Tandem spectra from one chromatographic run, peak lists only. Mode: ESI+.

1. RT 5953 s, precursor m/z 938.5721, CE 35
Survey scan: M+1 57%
++++, above 50% of base peak: 903.014 903.658. +++, 15-50%: 457.294 613.518 659.520 739.661 885.361 894.564 904.511 922.217. ++, 4-15%: 779.837 822.864 869.029 883.964.

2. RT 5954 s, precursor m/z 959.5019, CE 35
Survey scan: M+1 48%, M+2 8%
++++, above 50% of base peak: 795.476. +++, 15-50%: 527.312. ++, 4-15%: 471.251 941.125. +, below 4%: 558.489 611.161 630.067 631.294 659.413 681.642 684.687 774.778 826.566 922.899.

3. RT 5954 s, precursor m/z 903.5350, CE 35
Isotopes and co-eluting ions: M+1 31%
++++, above 50% of base peak: 471.455 575.497 885.204. +++, 15-50%: 453.459 497.367 557.577 693.428 721.413 857.355. ++, 4-15%: 389.308 503.678 569.853 711.475 799.925.

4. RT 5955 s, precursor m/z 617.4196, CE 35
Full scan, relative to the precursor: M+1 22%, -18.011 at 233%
++++, above 50% of base peak: 598.514 599.462. +++, 15-50%: 430.334 558.449 559.326. ++, 4-15%: 263.281 274.323 287.205 289.265 346.297 429.345 431.483 443.873 523.243.

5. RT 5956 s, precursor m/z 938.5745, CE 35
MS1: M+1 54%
++++, above 50% of base peak: 903.397. ++, 4-15%: 417.236 431.239 432.392 449.367 659.684 686.421 739.651 765.295 791.960 878.744 904.295 921.551 922.443.

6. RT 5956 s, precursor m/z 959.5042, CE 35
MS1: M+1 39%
++++, above 50% of base peak: 795.478. ++, 4-15%: 471.335 527.309. +, below 4%: 512.698 579.462 650.581 691.681 782.933 845.375 898.161 913.791 922.816 940.772.

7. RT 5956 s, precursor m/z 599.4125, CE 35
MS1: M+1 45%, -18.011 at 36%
++++, above 50% of base peak: 543.486 583.441. +++, 15-50%: 222.082 500.873 542.507 559.476 582.625 584.153. ++, 4-15%: 299.216 378.441 418.199 431.474 505.390 524.428.

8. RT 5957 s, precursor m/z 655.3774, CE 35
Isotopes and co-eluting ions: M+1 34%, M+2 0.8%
++++, above 50% of base peak: 597.441. +++, 15-50%: 549.525 563.499. ++, 4-15%: 491.448 505.422 539.462 637.590. +, below 4%: 399.409 433.508 457.407 579.385 636.589.

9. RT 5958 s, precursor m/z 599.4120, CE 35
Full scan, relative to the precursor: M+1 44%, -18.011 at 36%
++++, above 50% of base peak: 541.370 581.454 582.538. +++, 15-50%: 365.431 377.368 378.395 417.490 431.487 432.376 542.459 557.639 564.524. ++, 4-15%: 209.208 273.134.

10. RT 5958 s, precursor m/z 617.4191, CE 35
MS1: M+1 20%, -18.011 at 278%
++++, above 50% of base peak: 558.407 598.893 599.639. +++, 15-50%: 430.875 559.560. ++, 4-15%: 365.332 375.323 378.383 408.478 416.316 419.498 434.270 447.439 509.084.

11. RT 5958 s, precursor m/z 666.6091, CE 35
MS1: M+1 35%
++++, above 50% of base peak: 648.423. +++, 15-50%: 547.741 649.646. ++, 4-15%: 287.056 387.429 393.407 532.532 564.150 580.928 581.550 602.959 606.352 618.172 620.166.

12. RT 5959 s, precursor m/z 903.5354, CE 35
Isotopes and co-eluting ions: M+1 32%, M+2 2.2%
++++, above 50% of base peak: 471.341 575.517. +++, 15-50%: 885.557. ++, 4-15%: 353.423 397.344 483.309 503.699 547.619 703.098 714.432 759.027 789.666 799.595 844.327.

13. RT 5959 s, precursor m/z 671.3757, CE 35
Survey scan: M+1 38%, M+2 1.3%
++++, above 50% of base peak: 613.442. +++, 15-50%: 565.400 579.369 614.491. ++, 4-15%: 473.406 507.329 508.409 521.394 555.479 566.405 580.508. +, below 4%: 415.240 474.429 653.530.

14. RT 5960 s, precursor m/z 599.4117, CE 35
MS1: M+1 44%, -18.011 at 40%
++++, above 50% of base peak: 581.383. +++, 15-50%: 377.375 417.360 431.377 541.559 563.567. ++, 4-15%: 209.206 233.214 247.253 261.137 365.372 459.420 499.535 557.519.

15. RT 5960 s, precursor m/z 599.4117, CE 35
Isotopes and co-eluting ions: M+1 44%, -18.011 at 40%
++++, above 50% of base peak: 581.536 582.580. +++, 15-50%: 365.359 377.408 417.381 431.339 541.382 542.485 557.449 558.559 563.466. ++, 4-15%: 311.371 418.428 459.475.

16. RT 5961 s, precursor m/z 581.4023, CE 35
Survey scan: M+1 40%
++++, above 50% of base peak: 563.403. +++, 15-50%: 413.390 505.393. ++, 4-15%: 195.153 209.056 247.239 269.152 299.239 311.295 373.365 395.361 481.507 523.534 539.497.

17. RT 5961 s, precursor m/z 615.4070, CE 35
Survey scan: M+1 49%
++++, above 50% of base peak: 558.424 598.469 599.503. +++, 15-50%: 559.491. ++, 4-15%: 247.061 275.053 351.212 419.387 429.289 459.324 511.313 524.677 540.668 583.440.

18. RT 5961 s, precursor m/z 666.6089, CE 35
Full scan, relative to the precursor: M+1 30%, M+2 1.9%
++++, above 50% of base peak: 648.540. +++, 15-50%: 398.458 414.497 420.141 525.844 534.933 581.319 597.659 603.788 608.189 609.894 616.303 617.257 620.404.

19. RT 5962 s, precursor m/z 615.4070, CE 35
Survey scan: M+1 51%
++++, above 50% of base peak: 597.526. +++, 15-50%: 429.374 557.553. ++, 4-15%: 221.132 247.205 261.269 285.294 299.223 351.433 377.429 389.362 447.358. +, below 4%: 363.265 497.464.

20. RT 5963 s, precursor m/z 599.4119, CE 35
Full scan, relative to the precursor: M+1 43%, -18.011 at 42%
++++, above 50% of base peak: 581.459. +++, 15-50%: 377.410 431.450 541.522 563.521. ++, 4-15%: 209.182 221.140 299.242 413.489 417.447 459.439 499.547 523.487 557.481.

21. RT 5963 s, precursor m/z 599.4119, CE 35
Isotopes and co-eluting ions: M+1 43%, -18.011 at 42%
++++, above 50% of base peak: 581.514 582.596. +++, 15-50%: 209.168 247.102 365.224 377.367 418.462 431.371 432.422 541.476 542.521 557.474. ++, 4-15%: 375.307 563.549.

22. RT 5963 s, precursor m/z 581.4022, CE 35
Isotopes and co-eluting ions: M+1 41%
++++, above 50% of base peak: 563.446. +++, 15-50%: 413.291. ++, 4-15%: 247.220 269.310 273.184 299.285 311.181 335.333 395.446 481.410 505.534 523.484 539.626 545.506.

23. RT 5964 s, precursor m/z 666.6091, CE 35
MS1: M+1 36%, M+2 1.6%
++++, above 50% of base peak: 287.002 648.155. +++, 15-50%: 299.205 319.366 345.171 425.355 504.188 555.625 568.745 579.658 591.362 610.057 632.789 650.529.

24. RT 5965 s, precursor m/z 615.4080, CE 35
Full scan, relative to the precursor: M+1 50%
++++, above 50% of base peak: 597.420. +++, 15-50%: 429.414 557.558. ++, 4-15%: 221.222 261.260 363.222 377.367 389.391 445.455 447.249. +, below 4%: 285.277 351.430 497.509 539.521.

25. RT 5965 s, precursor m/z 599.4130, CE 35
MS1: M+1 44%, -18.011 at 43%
++++, above 50% of base peak: 581.392. +++, 15-50%: 377.306 431.389 541.467 563.459. ++, 4-15%: 209.175 233.268 247.187 365.433 413.411 417.470 459.387 499.485 557.569.

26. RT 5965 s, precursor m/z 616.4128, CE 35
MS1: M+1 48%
++++, above 50% of base peak: 557.410 558.497 597.431 598.549. +++, 15-50%: 429.391. ++, 4-15%: 221.271 261.329 337.118 363.222 364.407 390.433 430.480 447.409 498.540.

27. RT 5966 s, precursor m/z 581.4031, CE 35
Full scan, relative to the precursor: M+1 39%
++++, above 50% of base peak: 563.402. +++, 15-50%: 413.416 481.384. ++, 4-15%: 223.173 247.055 269.275 299.226 311.331 373.287 395.382 463.275 505.499 523.541 539.624.

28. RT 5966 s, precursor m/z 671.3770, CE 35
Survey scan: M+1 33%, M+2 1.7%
++++, above 50% of base peak: 613.395. +++, 15-50%: 565.374 579.392. ++, 4-15%: 473.412 507.413 521.424 555.476. +, below 4%: 415.356 459.342 652.576 653.507.

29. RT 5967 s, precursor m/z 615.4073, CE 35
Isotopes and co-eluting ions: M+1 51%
++++, above 50% of base peak: 597.454. +++, 15-50%: 429.370 557.501. ++, 4-15%: 221.133 261.199 363.345 389.321. +, below 4%: 247.154 285.269 311.384 377.431 445.410 447.416 539.519.

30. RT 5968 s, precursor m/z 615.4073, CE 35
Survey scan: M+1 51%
++++, above 50% of base peak: 557.479 558.501 597.508 598.535. +++, 15-50%: 429.434. ++, 4-15%: 235.194 261.197 351.361 363.237 364.284 377.269 389.338 430.495 539.163.

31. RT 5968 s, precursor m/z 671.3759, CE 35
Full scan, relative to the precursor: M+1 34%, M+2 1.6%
++++, above 50% of base peak: 613.367. +++, 15-50%: 565.413 579.382. ++, 4-15%: 473.295 507.368 521.379 555.455. +, below 4%: 459.414 653.298.

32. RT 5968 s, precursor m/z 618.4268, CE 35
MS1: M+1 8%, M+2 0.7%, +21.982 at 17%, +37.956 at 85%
++++, above 50% of base peak: 599.431 600.443. +++, 15-50%: 195.085 392.118 559.673. ++, 4-15%: 324.124 339.119 354.003 400.043 450.518 541.622 556.850 558.976 560.662.

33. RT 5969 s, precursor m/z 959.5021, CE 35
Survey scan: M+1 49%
++++, above 50% of base peak: 795.506. +++, 15-50%: 471.291 527.399 796.584. +, below 4%: 472.329 631.574 663.377 665.667 846.253 899.868.

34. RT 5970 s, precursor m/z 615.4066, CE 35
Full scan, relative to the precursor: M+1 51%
++++, above 50% of base peak: 557.405 558.569 597.535 598.552. +++, 15-50%: 429.455 430.403. ++, 4-15%: 233.196 299.290 363.293 364.334 378.267 390.365 497.426 540.577.

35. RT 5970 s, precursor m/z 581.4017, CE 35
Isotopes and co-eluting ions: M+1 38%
++++, above 50% of base peak: 563.455. +++, 15-50%: 413.331 523.515 564.483. ++, 4-15%: 195.126 269.265 299.344 311.328 395.414 414.380 481.479 505.466 506.528 539.563.

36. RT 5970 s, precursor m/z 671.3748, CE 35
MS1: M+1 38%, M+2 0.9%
++++, above 50% of base peak: 613.387. +++, 15-50%: 565.446 579.361. ++, 4-15%: 473.352 507.376 521.296 555.410. +, below 4%: 415.311 459.481 652.429 653.382.

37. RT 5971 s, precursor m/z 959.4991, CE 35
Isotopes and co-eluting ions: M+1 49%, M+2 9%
++++, above 50% of base peak: 795.473. +++, 15-50%: 471.365 527.360 796.522. ++, 4-15%: 528.391. +, below 4%: 472.387 665.505.

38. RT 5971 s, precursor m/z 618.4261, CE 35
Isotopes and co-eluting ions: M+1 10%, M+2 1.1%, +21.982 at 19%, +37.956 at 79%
++++, above 50% of base peak: 599.678. +++, 15-50%: 497.497 559.663 600.550. ++, 4-15%: 220.242 243.078 288.361 352.154 401.347 431.232 440.147 517.276 550.475 564.981.

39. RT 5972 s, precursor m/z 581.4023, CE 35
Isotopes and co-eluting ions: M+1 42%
++++, above 50% of base peak: 563.433. +++, 15-50%: 413.349 564.448. ++, 4-15%: 247.074 269.246 299.226 311.211 395.381 414.425 481.526 505.424 523.440 539.484 545.609.

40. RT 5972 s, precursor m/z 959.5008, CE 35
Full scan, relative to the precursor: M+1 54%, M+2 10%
++++, above 50% of base peak: 795.520. +++, 15-50%: 471.367 527.337 796.549. +, below 4%: 472.397 528.353 601.398.

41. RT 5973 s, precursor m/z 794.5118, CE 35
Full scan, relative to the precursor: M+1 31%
++++, above 50% of base peak: 597.496. +++, 15-50%: 759.279 776.493. ++, 4-15%: 311.099 333.352 355.133 425.508 495.047 614.860 677.333 709.557 733.229 738.953 775.456.

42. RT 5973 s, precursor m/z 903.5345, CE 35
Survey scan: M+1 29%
++++, above 50% of base peak: 471.480 575.522. +++, 15-50%: 557.503 721.391 885.131. ++, 4-15%: 453.666 619.510 633.376 635.552 693.698 703.288 739.332 842.996 885.790.

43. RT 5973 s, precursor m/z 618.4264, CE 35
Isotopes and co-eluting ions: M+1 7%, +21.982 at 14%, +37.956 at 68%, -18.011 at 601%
++++, above 50% of base peak: 599.445 600.506. ++, 4-15%: 188.157 276.009 290.353 328.104 348.391 393.271 395.119 404.340 501.780 544.897 560.367 582.555.

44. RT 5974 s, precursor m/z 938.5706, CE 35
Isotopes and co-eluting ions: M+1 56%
++++, above 50% of base peak: 903.508. +++, 15-50%: 739.430. ++, 4-15%: 416.654 418.255 431.172 631.282 660.318 703.617 711.519 867.805 920.378. +, below 4%: 449.177 685.638 835.883.

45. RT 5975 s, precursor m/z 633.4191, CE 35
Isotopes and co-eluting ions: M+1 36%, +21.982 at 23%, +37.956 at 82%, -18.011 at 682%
++++, above 50% of base peak: 615.509. +++, 15-50%: 574.272. ++, 4-15%: 278.759 309.348 329.393 353.065 371.375 395.467 453.414 473.496 541.413 572.156 597.634 600.189.

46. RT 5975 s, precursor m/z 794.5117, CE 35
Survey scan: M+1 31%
++++, above 50% of base peak: 597.377. +++, 15-50%: 719.582 759.449 775.324 776.376. ++, 4-15%: 446.167 531.599 539.589 547.579 571.743 613.747 670.410 687.361 744.599.

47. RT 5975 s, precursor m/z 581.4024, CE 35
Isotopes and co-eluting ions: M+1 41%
++++, above 50% of base peak: 563.457. +++, 15-50%: 413.345 523.474 564.550. ++, 4-15%: 269.122 299.263 311.260 373.445 395.357 414.479 481.439 505.429 524.529 539.579.

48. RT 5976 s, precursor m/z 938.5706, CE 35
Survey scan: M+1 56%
++++, above 50% of base peak: 904.541. ++, 4-15%: 558.880 659.430 722.677 886.601 895.707 903.577 905.563 922.915. +, below 4%: 710.503 721.531 749.713 800.774 887.827.

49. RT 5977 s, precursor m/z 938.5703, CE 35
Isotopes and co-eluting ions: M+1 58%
++++, above 50% of base peak: 903.463. ++, 4-15%: 417.146 739.449 866.981 885.461 920.236. +, below 4%: 435.052 539.677 627.650 644.607 703.269 879.143 880.284 894.454.

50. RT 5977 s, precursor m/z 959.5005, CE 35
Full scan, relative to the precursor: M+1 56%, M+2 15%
++++, above 50% of base peak: 795.464. +++, 15-50%: 471.339 527.350. +, below 4%: 681.687 913.911.

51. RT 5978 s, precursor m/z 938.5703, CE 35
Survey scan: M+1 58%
++++, above 50% of base peak: 903.452. ++, 4-15%: 575.471 739.469 885.555 904.432. +, below 4%: 397.155 449.156 453.299 489.395 557.632 607.195 659.404 721.562 867.499.

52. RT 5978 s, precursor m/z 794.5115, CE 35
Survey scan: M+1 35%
++++, above 50% of base peak: 597.459. +++, 15-50%: 759.288. ++, 4-15%: 307.321 391.335 499.422 501.506 569.381 614.445 661.491 663.562 692.786 693.420 734.737 757.831.

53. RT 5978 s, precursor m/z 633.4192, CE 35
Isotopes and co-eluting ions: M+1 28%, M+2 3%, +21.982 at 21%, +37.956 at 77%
++++, above 50% of base peak: 615.030 615.722. +++, 15-50%: 270.955 354.923 363.079 405.227 407.378 470.719 573.317 601.251. ++, 4-15%: 221.202 377.439 397.490 479.298.

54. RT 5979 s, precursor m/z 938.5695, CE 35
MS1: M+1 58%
++++, above 50% of base peak: 903.318. ++, 4-15%: 363.056 417.451 431.230 435.245 451.378 453.419 489.492 638.567 644.541 693.057 721.495 867.455 904.030.

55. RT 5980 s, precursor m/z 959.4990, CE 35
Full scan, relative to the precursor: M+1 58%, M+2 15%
++++, above 50% of base peak: 795.483. +++, 15-50%: 471.409 527.398. +, below 4%: 681.554.

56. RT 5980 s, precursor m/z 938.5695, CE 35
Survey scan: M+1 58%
++++, above 50% of base peak: 903.387. ++, 4-15%: 575.614 721.084 739.382 885.410 904.123. +, below 4%: 471.491 557.513 615.432 683.468 867.402 879.769 902.602 920.781.

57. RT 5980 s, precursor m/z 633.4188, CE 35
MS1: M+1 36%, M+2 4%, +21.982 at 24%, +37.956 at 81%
++++, above 50% of base peak: 615.146 615.753. +++, 15-50%: 293.127 503.248 549.622 575.485 597.599. ++, 4-15%: 381.464 385.304 425.392 446.511 591.508 607.081 624.669.

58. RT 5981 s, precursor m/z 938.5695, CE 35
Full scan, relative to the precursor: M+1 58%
++++, above 50% of base peak: 904.446. ++, 4-15%: 740.390 886.477 905.507 921.655. +, below 4%: 319.009 574.277 576.725 659.787 662.595 684.346 721.176 722.406 842.062.

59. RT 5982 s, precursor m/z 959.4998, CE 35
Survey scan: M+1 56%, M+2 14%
++++, above 50% of base peak: 795.473. +++, 15-50%: 527.416. ++, 4-15%: 471.332.

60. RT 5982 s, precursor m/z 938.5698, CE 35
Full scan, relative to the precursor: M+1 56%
++++, above 50% of base peak: 903.382. ++, 4-15%: 417.224 739.561 885.612 904.578. +, below 4%: 571.582 575.725 656.638 703.573 704.611 721.544 773.931 880.090 920.603.

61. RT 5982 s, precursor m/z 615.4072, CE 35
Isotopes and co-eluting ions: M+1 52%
++++, above 50% of base peak: 598.702 599.622. +++, 15-50%: 557.636 558.570 559.544. ++, 4-15%: 213.110 377.406 387.431 429.466 430.485 453.471 497.295 498.404 575.582.

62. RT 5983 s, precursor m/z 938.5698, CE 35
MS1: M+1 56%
++++, above 50% of base peak: 904.418. +++, 15-50%: 886.483. ++, 4-15%: 722.546 739.871 740.632 905.363. +, below 4%: 404.476 418.250 576.649 646.385 659.674 806.478 879.447 898.684.

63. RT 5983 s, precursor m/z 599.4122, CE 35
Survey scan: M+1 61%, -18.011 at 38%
++++, above 50% of base peak: 582.557 583.539. +++, 15-50%: 223.224 378.272 543.204 568.566 586.522. ++, 4-15%: 220.152 234.283 294.276 364.310 415.364 558.435 564.585.

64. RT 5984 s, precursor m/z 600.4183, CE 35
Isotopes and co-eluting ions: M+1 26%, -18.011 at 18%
++++, above 50% of base peak: 581.458 582.502. +++, 15-50%: 209.167 221.097 363.350 377.369 379.456 417.441 431.413 459.434 465.312 541.533 542.510 557.434.

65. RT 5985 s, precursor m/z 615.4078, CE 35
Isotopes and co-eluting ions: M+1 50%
++++, above 50% of base peak: 599.555. +++, 15-50%: 558.405 559.596 598.635. ++, 4-15%: 212.211 247.222 327.207 335.404 372.395 389.453 431.458 581.159. +, below 4%: 403.433 525.210.

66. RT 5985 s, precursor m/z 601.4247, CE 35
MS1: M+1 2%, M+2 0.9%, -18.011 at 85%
++++, above 50% of base peak: 582.472 583.537. +++, 15-50%: 234.167 235.098 364.440 379.443 433.341 557.653 558.595 568.620. ++, 4-15%: 197.114 261.314 299.204 418.359.

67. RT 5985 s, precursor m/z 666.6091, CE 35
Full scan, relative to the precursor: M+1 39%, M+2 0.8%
++++, above 50% of base peak: 648.623. +++, 15-50%: 455.487 473.433 494.301 517.573 610.542 617.643 620.395 624.458 634.638. ++, 4-15%: 436.154 492.043 637.536 651.585.

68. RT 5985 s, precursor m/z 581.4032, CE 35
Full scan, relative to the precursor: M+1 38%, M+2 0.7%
++++, above 50% of base peak: 564.479 565.562. +++, 15-50%: 377.388 491.495. ++, 4-15%: 233.211 247.136 273.124 311.375 351.356 363.367 395.231 414.436 429.458 490.455.

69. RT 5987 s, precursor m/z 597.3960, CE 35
++++, above 50% of base peak: 581.583. +++, 15-50%: 291.296 377.412 417.340 431.423 459.459 507.530 541.547 563.479. ++, 4-15%: 209.200 233.205 365.308 383.434 580.646.

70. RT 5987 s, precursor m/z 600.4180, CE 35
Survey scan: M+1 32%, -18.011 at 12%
++++, above 50% of base peak: 557.299 581.493 582.509. +++, 15-50%: 209.200 234.150 299.290 363.320 377.333 378.452 417.431 431.498 541.503 542.527 563.508.

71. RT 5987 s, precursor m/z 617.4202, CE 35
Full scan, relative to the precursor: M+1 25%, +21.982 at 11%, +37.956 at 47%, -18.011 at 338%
++++, above 50% of base peak: 599.561. +++, 15-50%: 558.544 559.585 598.505. ++, 4-15%: 364.368 377.426 391.445 430.465 445.111 497.337 540.570 557.875 581.478 584.615.

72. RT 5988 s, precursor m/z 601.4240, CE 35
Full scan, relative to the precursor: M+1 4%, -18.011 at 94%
++++, above 50% of base peak: 582.603 583.563. +++, 15-50%: 195.179 209.159 223.251 234.261 363.304 379.291 432.352 466.221 542.287 557.545 558.513 586.598.

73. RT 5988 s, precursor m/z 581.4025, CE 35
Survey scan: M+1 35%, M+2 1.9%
++++, above 50% of base peak: 563.400. +++, 15-50%: 413.386 481.508. ++, 4-15%: 269.292 273.185 289.099 299.319 339.357 395.295 505.507 521.467 523.559 525.477 539.572.

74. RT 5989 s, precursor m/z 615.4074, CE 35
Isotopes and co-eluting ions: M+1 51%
++++, above 50% of base peak: 597.509. +++, 15-50%: 429.422 557.461. ++, 4-15%: 261.227 299.322 377.418 389.290 539.513 596.877. +, below 4%: 287.244 311.299 351.406 447.444 523.482.

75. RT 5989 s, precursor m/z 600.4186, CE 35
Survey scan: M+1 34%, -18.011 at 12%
++++, above 50% of base peak: 581.534 582.579. +++, 15-50%: 209.245 233.153 234.084 363.321 377.374 379.356 417.489 431.429 541.479 557.512 563.456. ++, 4-15%: 223.156.

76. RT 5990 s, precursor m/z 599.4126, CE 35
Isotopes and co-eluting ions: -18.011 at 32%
++++, above 50% of base peak: 581.548. +++, 15-50%: 221.123 365.301 377.413 417.412 431.387 459.264 507.371 541.529 557.529 563.488 580.921. ++, 4-15%: 233.197 291.253.

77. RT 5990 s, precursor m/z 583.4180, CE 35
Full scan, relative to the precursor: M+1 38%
++++, above 50% of base peak: 565.548. +++, 15-50%: 233.176 351.371 363.330 377.341 490.434 491.489 564.609. ++, 4-15%: 167.090 259.209 311.305 375.401 429.372 443.515.

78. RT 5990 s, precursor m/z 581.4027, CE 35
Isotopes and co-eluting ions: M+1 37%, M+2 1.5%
++++, above 50% of base peak: 563.574. +++, 15-50%: 413.411. ++, 4-15%: 209.189 315.319 355.347 395.340 441.370 463.384 481.426 489.377 505.489 523.434 539.457 562.947.

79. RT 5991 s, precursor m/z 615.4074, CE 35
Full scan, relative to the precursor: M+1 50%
++++, above 50% of base peak: 597.450. +++, 15-50%: 429.469 557.522. ++, 4-15%: 221.150 247.247 261.246 377.386 389.342. +, below 4%: 285.343 299.318 311.205 363.414 447.383 539.540.

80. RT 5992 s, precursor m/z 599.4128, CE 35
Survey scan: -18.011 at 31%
++++, above 50% of base peak: 581.597. +++, 15-50%: 365.326 377.291 417.369 431.391 459.367 507.457 523.529 541.435 563.382 580.945. ++, 4-15%: 209.145 233.240 499.447.

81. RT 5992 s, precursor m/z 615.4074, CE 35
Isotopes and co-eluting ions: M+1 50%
++++, above 50% of base peak: 598.531. +++, 15-50%: 557.521 558.505 597.454. ++, 4-15%: 261.268 299.311 363.376 377.158 390.409 428.962 429.719 430.485. +, below 4%: 364.385 555.500.

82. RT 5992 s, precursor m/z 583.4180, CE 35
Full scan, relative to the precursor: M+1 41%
++++, above 50% of base peak: 565.481. +++, 15-50%: 233.171 351.422 363.347 377.322 490.454 491.412 564.476. ++, 4-15%: 259.185 311.269 349.391 429.367 443.449 547.495.

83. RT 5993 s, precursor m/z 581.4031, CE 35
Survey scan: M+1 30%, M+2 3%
++++, above 50% of base peak: 563.624. +++, 15-50%: 413.365 481.357 505.465 523.497 562.982. ++, 4-15%: 299.062 310.776 327.186 357.417 395.414 441.488 539.672 545.514.

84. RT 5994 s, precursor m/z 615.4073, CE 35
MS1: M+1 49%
++++, above 50% of base peak: 597.414. +++, 15-50%: 429.331 557.493. ++, 4-15%: 221.215 261.237 299.225 377.380 389.385. +, below 4%: 247.291 363.380 387.269 447.367 539.477 579.586.

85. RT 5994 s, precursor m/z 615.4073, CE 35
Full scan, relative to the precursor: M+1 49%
++++, above 50% of base peak: 598.536. +++, 15-50%: 557.598 558.549 597.478. ++, 4-15%: 221.083 262.265 286.265 287.296 391.293 429.387 430.419 498.444 555.574 556.809.

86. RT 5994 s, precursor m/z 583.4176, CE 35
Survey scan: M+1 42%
++++, above 50% of base peak: 565.449. +++, 15-50%: 233.194 351.348 363.383 377.334 491.336 566.463. ++, 4-15%: 167.119 345.256 375.368 401.412 429.466 443.423 547.471.

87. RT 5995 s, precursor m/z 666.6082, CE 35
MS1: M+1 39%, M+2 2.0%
++++, above 50% of base peak: 648.784. +++, 15-50%: 311.305 399.185 421.518 465.482 506.675 532.818 592.385 609.446 619.943 631.587 642.827 650.539 657.526.

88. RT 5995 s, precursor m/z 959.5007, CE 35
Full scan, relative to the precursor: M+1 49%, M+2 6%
++++, above 50% of base peak: 795.482. +++, 15-50%: 796.549. ++, 4-15%: 471.283 472.278 527.386 528.445. +, below 4%: 511.171 665.708 681.568 787.591 941.721.

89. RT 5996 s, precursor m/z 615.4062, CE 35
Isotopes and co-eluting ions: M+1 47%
++++, above 50% of base peak: 597.453 598.567. +++, 15-50%: 557.475 558.449. ++, 4-15%: 247.220 365.404 377.449 389.276 390.301 407.450 429.322 430.423 446.169 540.437.

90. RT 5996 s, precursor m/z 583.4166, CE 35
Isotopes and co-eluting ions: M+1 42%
++++, above 50% of base peak: 565.498. +++, 15-50%: 233.165 351.242 363.344 377.259 491.356 566.526. ++, 4-15%: 167.025 311.314 375.406 378.353 429.375 443.423 547.431.

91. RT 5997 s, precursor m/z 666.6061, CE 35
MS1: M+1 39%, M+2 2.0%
++++, above 50% of base peak: 648.486. +++, 15-50%: 271.251 330.244 447.374 494.665 516.796 521.567 553.425 592.174 599.471 607.267 609.321 630.787 649.355.

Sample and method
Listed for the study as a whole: Petroselinum crispum, blank sample
Mass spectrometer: LTQ-FT (Thermo Fisher Scientific)
Sample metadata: treatment: cultivation shelf grown, 34S labeled; cultivar: Paramount; tissue: shoot
Study: LC-MS analysis of parsley
